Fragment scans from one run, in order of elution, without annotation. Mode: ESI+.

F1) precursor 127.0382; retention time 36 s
84.959:29 102.969:19 110.062:6 120.982:16 127.038:100

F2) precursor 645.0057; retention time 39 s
83.020:30 258.133:53 278.973:31 358.021:47 360.120:31 382.954:36 402.909:30 477.047:29 516.231:28 560.017:28 578.694:29 585.278:27 608.371:38 645.014:100

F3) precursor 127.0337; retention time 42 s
84.041:34 84.959:100 96.013:22 102.970:25 109.028:22

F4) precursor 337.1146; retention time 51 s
113.028:100 143.000:55 167.023:55 201.982:66 215.956:89 241.942:47 264.074:53 265.065:55 294.197:55 308.902:53 309.121:71 310.824:42 329.137:84

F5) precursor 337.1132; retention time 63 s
90.974:50 122.099:100 182.996:60 210.934:92 241.064:46 272.984:84 278.963:50 287.043:52 292.904:48 294.890:52 294.919:50 296.932:52 301.915:54 333.053:54

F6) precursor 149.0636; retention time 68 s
105.031:85 126.043:76 130.015:100 132.004:64

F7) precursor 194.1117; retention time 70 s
74.934:51 109.963:45 117.994:52 135.048:56 146.957:34 151.063:38 153.027:39 169.023:38 170.974:100 177.129:42 178.947:41 188.921:54 188.946:34 189.048:42

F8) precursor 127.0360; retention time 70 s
84.958:57 85.945:4 102.973:14 122.979:7 127.038:100

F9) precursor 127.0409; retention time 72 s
84.960:63 86.986:5 102.972:15 120.979:13 121.987:3 127.039:100

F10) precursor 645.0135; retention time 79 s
303.181:32 358.913:33 369.923:41 373.254:49 384.855:30 505.963:30 513.118:43 533.972:33 537.828:30 558.934:42 600.246:36 600.864:44 601.052:31 645.005:100

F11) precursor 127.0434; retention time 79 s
81.035:17 84.958:100 86.080:17 86.956:24 100.092:23 102.972:63 109.029:17 109.065:18 112.975:21 114.023:22 120.981:54

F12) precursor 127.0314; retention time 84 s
81.035:22 84.960:100 85.966:39 98.057:26 102.967:51 109.064:30 114.968:26 120.982:31

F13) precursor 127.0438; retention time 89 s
84.046:10 84.960:100 85.955:9 100.028:10 102.970:40 109.025:9

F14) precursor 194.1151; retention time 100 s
81.036:9 84.959:7 95.999:10 125.965:7 132.962:6 135.044:16 146.958:6 155.822:9 161.062:8 171.099:6 176.027:6 177.097:6 183.038:9 194.118:100

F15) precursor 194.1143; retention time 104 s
107.046:18 127.068:6 135.044:19 137.100:12 142.976:7 146.026:11 147.078:5 147.120:6 165.036:8 179.081:13 194.117:100

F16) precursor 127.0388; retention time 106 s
84.047:5 84.960:36 108.008:7 116.969:6 127.037:100

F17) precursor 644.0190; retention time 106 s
337.091:7 393.010:7 421.960:7 451.174:8 462.915:8 472.965:9 482.917:7 486.301:8 494.380:10 517.742:8 554.144:8 556.229:10 576.252:8 644.014:100

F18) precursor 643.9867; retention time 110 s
273.993:87 320.986:63 338.375:72 399.973:67 461.956:87 465.968:59 472.081:83 496.944:76 498.669:100 499.886:63 520.455:74 529.156:59 590.232:83 594.798:63

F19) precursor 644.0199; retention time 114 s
191.998:12 410.920:8 421.435:9 441.901:8 446.829:7 460.830:10 462.773:12 463.197:8 490.501:13 520.063:10 571.906:8 577.999:7 602.018:9 644.011:100

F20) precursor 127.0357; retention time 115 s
84.959:26 102.990:8 120.979:13 127.039:100

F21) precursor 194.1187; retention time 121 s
117.985:7 135.006:9 135.044:35 142.977:5 152.968:7 177.025:9 190.951:8 194.115:100

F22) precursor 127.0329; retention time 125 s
82.064:22 84.958:100 85.039:28 102.970:75 108.043:30 113.956:29 114.052:52 120.978:25

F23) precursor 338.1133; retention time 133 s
124.049:17 143.008:16 194.992:21 195.991:28 201.021:18 216.056:21 216.967:19 249.044:19 260.884:19 286.952:18 312.051:19 331.220:61 336.178:19 338.114:100

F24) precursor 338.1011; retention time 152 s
145.029:70 161.008:68 228.109:78 232.065:84 233.065:65 244.041:73 260.982:100 268.924:73 274.121:87 277.891:95 288.989:68 294.927:92 325.954:76 331.210:76

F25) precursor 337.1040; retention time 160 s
122.922:4 158.925:5 163.020:4 190.023:5 195.058:4 200.948:4 264.035:4 294.897:6 294.995:5 297.047:4 320.899:8 331.217:8 332.855:6 337.105:100

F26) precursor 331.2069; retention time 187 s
88.036:9 127.040:10 130.047:9 149.059:38 182.988:10 240.878:11 245.063:9 247.238:9 265.971:9 284.975:9 290.122:11 329.163:11 329.201:17 331.209:100

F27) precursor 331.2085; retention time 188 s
149.060:16 153.013:5 231.136:4 236.254:6 237.081:5 248.904:6 255.164:5 270.023:6 286.966:6 288.925:5 303.996:5 322.978:6 329.201:15 331.207:100

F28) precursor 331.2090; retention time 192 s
114.969:6 149.060:10 170.010:5 197.041:6 205.186:5 212.992:5 231.051:5 248.972:6 267.045:6 272.184:6 303.030:4 329.146:4 329.196:32 331.209:100

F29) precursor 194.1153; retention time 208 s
123.961:8 126.020:12 135.047:17 135.083:8 151.997:12 158.027:9 161.055:8 170.012:7 182.030:9 184.011:10 188.968:8 190.991:8 191.935:10 194.118:100

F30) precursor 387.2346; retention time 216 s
133.036:11 254.821:11 286.065:11 328.108:16 328.936:10 331.043:12 342.941:12 347.057:13 351.065:13 354.195:12 356.995:10 361.062:14 363.259:20 387.233:100

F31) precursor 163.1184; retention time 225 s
117.056:21 117.979:28 125.022:18 127.028:23 128.051:38 134.954:30 137.056:100 139.982:18 140.059:40 140.181:19 142.955:23 151.065:21 157.991:21 161.068:22

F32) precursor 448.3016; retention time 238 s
160.989:33 167.035:36 178.032:37 196.957:33 308.101:36 314.135:34 329.215:37 339.037:50 366.308:36 371.013:44 375.932:48 379.926:43 446.304:34 448.308:100

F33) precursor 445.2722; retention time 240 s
157.092:14 200.949:11 236.930:12 237.029:11 269.052:13 357.018:12 357.894:10 363.121:12 400.491:13 423.980:11 425.763:11 429.090:12 431.001:12 445.276:100

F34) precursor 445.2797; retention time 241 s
214.969:11 217.030:10 295.048:11 300.949:17 325.830:10 346.989:14 356.053:10 390.160:10 409.387:10 414.362:13 420.078:12 424.932:12 443.329:14 445.284:100

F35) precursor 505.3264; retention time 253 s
103.057:8 180.091:9 232.892:14 255.023:9 321.008:9 326.988:9 337.199:11 369.045:8 382.246:8 436.858:13 440.013:11 452.243:9 483.155:14 505.328:100

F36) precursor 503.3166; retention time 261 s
109.097:8 177.036:8 258.047:8 353.039:10 362.703:9 367.083:9 388.957:8 413.077:8 436.219:8 439.827:8 459.483:8 466.891:13 482.507:8 503.314:100

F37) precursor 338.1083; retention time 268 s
140.997:15 166.911:16 177.231:17 223.017:13 234.986:14 256.886:27 277.006:12 300.995:20 313.007:17 321.082:16 334.865:19 335.960:30 336.233:15 338.105:100

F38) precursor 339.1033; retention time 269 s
151.059:7 160.026:9 164.155:7 185.977:11 220.948:7 237.901:8 258.103:9 275.298:10 308.980:6 323.191:9 337.037:9 337.104:100 337.168:7 337.251:7

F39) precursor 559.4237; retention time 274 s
113.002:46 117.091:100 175.144:58 214.101:46 214.918:48 233.173:54 326.998:43 428.892:68 486.990:57 489.916:46 493.040:52 493.944:40 538.969:52 541.411:52

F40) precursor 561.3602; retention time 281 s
204.957:10 236.101:10 282.221:12 337.084:10 337.125:9 399.927:12 402.877:10 501.295:10 514.683:13 532.574:10 534.980:9 539.424:10 541.411:10 561.361:100

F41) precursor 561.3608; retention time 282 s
236.948:7 256.018:8 308.073:9 323.019:8 339.940:9 363.692:7 407.748:12 440.819:8 451.001:7 493.552:10 504.058:7 530.856:12 532.608:10 561.363:100

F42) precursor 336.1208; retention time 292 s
134.011:11 148.043:12 179.063:15 182.087:15 211.848:13 219.015:14 227.047:13 260.962:12 263.120:19 296.031:14 302.034:13 321.881:16 334.239:12 336.116:100

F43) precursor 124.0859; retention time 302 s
123.048:10 123.125:12 124.087:100

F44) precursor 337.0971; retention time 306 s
134.977:59 168.038:64 194.946:50 229.123:82 246.948:61 251.107:77 255.046:55 283.818:100 304.113:73 319.199:59 327.695:75 332.221:77 335.128:66 335.195:73

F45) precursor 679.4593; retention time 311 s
136.897:4 172.926:5 197.130:5 363.233:5 399.069:3 446.088:4 452.905:4 463.025:4 487.984:3 566.967:7 605.349:3 620.008:4 653.999:4 679.461:100

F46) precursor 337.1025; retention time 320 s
95.056:3 148.922:2 166.979:3 248.070:3 254.865:3 262.989:3 279.184:3 287.069:3 294.015:3 295.201:3 302.222:4 331.212:3 335.224:5 337.106:100

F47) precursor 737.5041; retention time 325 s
170.099:3 178.988:3 405.151:4 558.638:4 653.835:4 673.186:3 678.953:4 688.646:4 689.651:3 695.020:4 712.985:3 735.515:3 735.976:3 737.503:100

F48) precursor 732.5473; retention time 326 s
162.916:59 184.072:100 233.172:59 238.096:86 263.077:91 280.036:57 427.219:64 447.277:73 456.230:61 581.069:61 662.154:73 681.968:66 699.084:61 709.040:61

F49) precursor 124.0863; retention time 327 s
83.057:4 124.087:100

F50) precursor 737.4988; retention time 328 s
96.044:4 184.075:6 205.096:5 265.280:5 278.897:6 295.026:6 366.017:7 405.106:5 463.051:6 520.386:6 528.128:6 566.969:5 654.499:4 737.502:100

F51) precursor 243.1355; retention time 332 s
140.911:3 145.015:5 155.069:4 168.097:4 178.999:4 180.019:4 191.024:4 191.171:3 194.039:5 224.070:5 226.216:4 229.011:5 230.930:4 243.137:100

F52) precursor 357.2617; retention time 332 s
104.046:9 191.181:6 198.957:8 219.004:10 233.941:7 264.280:9 287.030:8 290.944:7 299.218:7 314.002:9 344.966:6 351.018:11 355.293:7 357.262:100

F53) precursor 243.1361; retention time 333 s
84.045:7 100.119:6 126.033:8 142.041:8 143.088:9 165.164:7 170.968:11 174.000:10 176.215:9 185.045:6 186.999:9 218.888:5 227.105:8 243.135:100

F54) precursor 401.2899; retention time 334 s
99.065:7 193.984:6 240.998:8 243.946:8 261.090:6 290.983:7 309.036:8 316.991:7 358.011:11 379.047:6 394.948:7 399.101:6 399.279:8 401.294:100

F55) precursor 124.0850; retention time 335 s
93.020:6 99.950:4 113.964:8 124.087:100

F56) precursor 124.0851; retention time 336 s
74.941:5 79.054:8 91.946:6 102.970:6 117.001:8 124.087:100

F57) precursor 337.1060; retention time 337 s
89.061:6 118.917:6 202.081:7 210.981:5 272.937:6 279.037:6 289.888:8 291.256:5 292.953:9 294.966:7 317.754:6 335.210:11 335.231:8 337.107:100

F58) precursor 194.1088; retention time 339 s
89.055:28 102.969:40 109.037:29 135.042:100 137.096:23 174.975:34 175.085:31 181.018:36 181.103:19

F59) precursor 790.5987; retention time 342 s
99.986:32 126.036:31 184.063:40 197.019:35 352.821:29 414.206:34 444.172:34 452.182:36 459.171:31 561.977:38 778.297:29 786.551:29 788.612:45 790.591:100

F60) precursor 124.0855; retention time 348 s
88.025:6 112.901:6 113.964:5 124.087:100

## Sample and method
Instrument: impact
Run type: blank
Method: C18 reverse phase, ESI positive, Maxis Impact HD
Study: Malawi Legume Study
Repository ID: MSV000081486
